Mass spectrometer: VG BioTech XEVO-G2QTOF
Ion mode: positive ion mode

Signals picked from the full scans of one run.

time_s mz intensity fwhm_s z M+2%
525 519.324 6.0e2 1 - -
525 494.327 7.6e2 2 - -
525 494.320 7.0e2 2 - -
526 518.329 1.1e3 1 1 -
527 455.278 6.0e2 1 - -
528 455.284 6.6e2 1 - -
529 455.276 5.7e2 1 - -
536 277.215 6.6e2 2 - -
538 90.505 5.4e2 4 - -
541 498.320 1.1e3 4 - -
541 470.288 8.3e2 3 1 -
541 491.221 6.4e2 3 - -
542 435.251 1.3e3 3 1 -
542 267.174 1.2e3 4 - -
543 111.521 5.4e2 2 - -
543 491.212 7.1e2 1 - -
544 139.987 5.7e2 4 - -
544 498.320 7.4e2 2 - -
544 435.251 8.5e2 2 - -
544 184.985 7.5e2 12 - -
545 338.273 5.4e2 1 - -
545 480.308 5.5e2 2 - -
545 111.521 5.6e2 1 - -
545 284.330 5.5e2 2 - -
547 240.102 5.4e2 1 - -
547 184.073 1.0e3 4 - -
547 558.296 7.6e2 3 - -
547 288.633 1.2e3 4 - -
548 1039.673 1.5e3 2 - -
548 452.241 1.2e3 5 - -
548 523.350 7.9e2 3 - -
548 548.301 7.6e2 3 - -
548 412.210 9.0e2 4 - -
548 1040.688 6.6e2 2 1 -
548 1040.671 8.7e2 2 1 -
549 548.293 5.9e2 1 1 -
549 240.099 8.2e2 4 1 -
550 554.282 5.7e2 1 - -
550 336.264 5.4e2 1 - -
551 243.206 6.8e2 1 - -
551 532.357 6.5e2 1 - -
551 286.122 6.1e2 1 - -
551 543.280 9.7e2 3 1 19
551 554.278 9.0e2 4 - -
551 243.210 1.1e3 3 - -
551 279.232 7.3e2 2 - -
552 543.779 5.4e2 2 2 -
552 560.378 6.3e2 2 - -
552 286.123 8.0e2 3 - -
552 532.344 1.6e3 4 - -
552 262.223 8.3e2 1 - -
552 498.308 7.0e2 2 - -
553 279.230 7.8e2 1 - -
553 90.504 6.1e2 1 - -
553 543.272 5.8e2 1 - -
554 311.257 6.3e2 1 - -
556 261.215 6.5e2 1 - -
557 478.291 1.4e3 3 - -
559 139.987 5.8e2 3 - -
559 478.299 6.4e2 2 - -
561 311.258 1.4e3 13 - -
564 139.987 6.3e2 5 - -
564 224.165 5.8e2 1 - -
569 311.256 1.0e3 1 1 -
573 279.232 8.1e2 4 1 -
574 491.373 7.3e2 3 - -
574 311.258 9.0e2 4 - -
575 554.442 7.3e2 1 - -
575 509.388 5.8e2 2 - -
575 354.411 5.6e2 1 - -
576 354.406 6.5e2 1 - -
576 496.338 6.3e2 1 - -
577 354.410 7.8e2 3 - -
577 184.985 8.6e2 28 - -
577 496.343 6.0e2 3 - -
579 90.505 6.0e2 2 - -
579 311.257 6.4e2 3 - -
580 419.257 7.4e2 2 - -
580 482.323 7.4e2 1 1 -
582 437.269 7.5e2 4 - -
582 311.259 5.4e2 3 - -
585 139.987 6.6e2 7 - -
587 139.985 7.2e2 1 1 37
588 139.988 5.7e2 2 - -
589 454.290 5.7e2 5 - -
591 522.370 5.9e2 1 - -
591 90.506 5.5e2 5 - -
592 497.340 6.5e2 2 - -
594 449.326 8.3e2 3 1 -
594 457.368 5.4e2 3 - -
594 475.379 8.0e2 5 1 -
594 493.389 1.7e3 4 - -
594 523.360 7.8e2 4 1 -
594 556.457 6.4e2 3 1 -
594 494.398 5.7e2 1 - -
596 90.507 5.5e2 1 - -
596 184.986 7.1e2 2 - -
599 421.275 1.5e3 4 - -
599 439.283 6.6e2 1 - -
601 139.987 8.2e2 17 - -
602 675.227 1.4e3 3 - -
602 669.256 7.3e2 4 - -
602 674.219 6.5e2 1 - -
602 645.244 5.4e2 1 - -
602 642.234 9.9e2 1 - -
602 643.240 2.0e3 2 1 -
603 621.273 1.2e3 2 1 -
603 184.985 9.5e2 18 - -
603 691.235 6.7e2 1 - -
603 673.216 1.1e3 3 1 -
603 659.216 6.5e2 2 1 -
604 659.228 7.0e2 1 - -
604 637.263 5.6e2 2 1 -
606 90.506 6.6e2 1 - -
606 149.023 1.1e3 4 - -
609 111.521 8.1e2 4 - -
613 283.262 5.7e2 1 - -
614 283.265 7.9e2 2 - -
616 90.508 5.4e2 1 - -
618 283.263 8.0e2 6 - -
619 184.985 8.9e2 8 - -
620 224.167 5.7e2 2 - -
622 283.266 6.0e2 1 1 -
622 623.251 7.8e2 1 - -
623 623.244 5.9e2 3 - -
625 283.264 6.8e2 3 - -
627 184.984 9.1e2 1 - -
627 173.132 6.2e2 3 - -
628 111.520 6.0e2 2 - -
628 283.262 7.3e2 3 1 -
629 283.264 6.0e2 1 - -
633 90.505 7.3e2 2 - -
633 449.324 5.5e2 1 - -
634 431.311 9.3e2 1 - -
634 539.459 8.5e2 2 - -
634 283.264 6.0e2 3 - -
634 510.416 1.7e3 3 - -
635 458.372 1.7e3 4 1 -
635 431.316 1.5e3 3 - -
635 439.358 1.1e3 3 - -
635 524.433 1.0e3 1 1 -
635 515.371 9.4e2 5 - -
635 511.422 6.2e2 2 - -
635 449.326 1.6e3 5 1 -
635 494.393 1.6e3 3 - -
635 505.295 7.4e2 1 - -
635 484.365 6.0e2 2 1 16
635 177.163 6.6e2 2 - -
636 515.379 7.9e2 2 - -
636 477.383 6.1e2 3 - -
636 477.388 5.5e2 2 - -
636 484.359 6.3e2 1 1 -
636 539.448 1.3e3 5 - -
636 524.433 8.8e2 4 - -
636 505.289 5.7e2 1 - -
636 539.455 1.2e3 2 - -
637 532.345 6.2e2 1 - -
637 623.253 1.1e3 2 1 -
637 439.355 6.6e2 1 - -
637 532.353 5.7e2 1 - -
637 512.396 1.1e3 5 - -
638 439.360 5.6e2 2 - -
638 283.265 6.3e2 2 - -
642 111.520 5.7e2 1 - -
643 139.988 8.1e2 6 - -
643 111.521 6.9e2 7 - -
643 224.164 5.8e2 4 - -
644 184.985 1.0e3 8 1 -
645 335.259 6.8e2 2 - -
645 224.164 6.5e2 1 - -
645 90.505 7.9e2 4 - -
646 283.261 6.7e2 3 - -
646 335.263 7.2e2 1 - -
648 1214.504 7.7e2 2 - -
649 1213.527 8.2e2 1 - -
649 224.161 7.4e2 1 - -
649 1213.504 8.9e2 1 1 19
649 637.259 5.9e2 1 - -
649 283.262 1.0e3 3 - -
650 224.168 6.4e2 1 - -
651 475.377 9.1e2 1 - -
651 637.270 7.8e2 2 - -
651 531.347 5.6e2 2 - -
652 637.266 6.5e2 2 - -
652 457.361 5.8e2 2 - -
652 538.447 5.6e2 4 1 -
652 570.595 6.3e2 2 - -
653 281.247 9.4e2 1 - -
653 639.273 7.6e2 1 - -
653 457.370 6.9e2 2 - -
653 653.268 5.6e2 3 - -
654 606.250 1.7e3 3 - -
654 263.236 1.3e3 3 - -
654 531.346 6.3e2 1 - -
654 491.376 9.6e2 3 - -
654 245.226 5.6e2 3 - -
654 639.279 1.3e3 3 1 12
654 337.273 7.2e2 2 - -
654 377.327 1.1e3 3 - -
654 355.282 5.7e2 0 - -
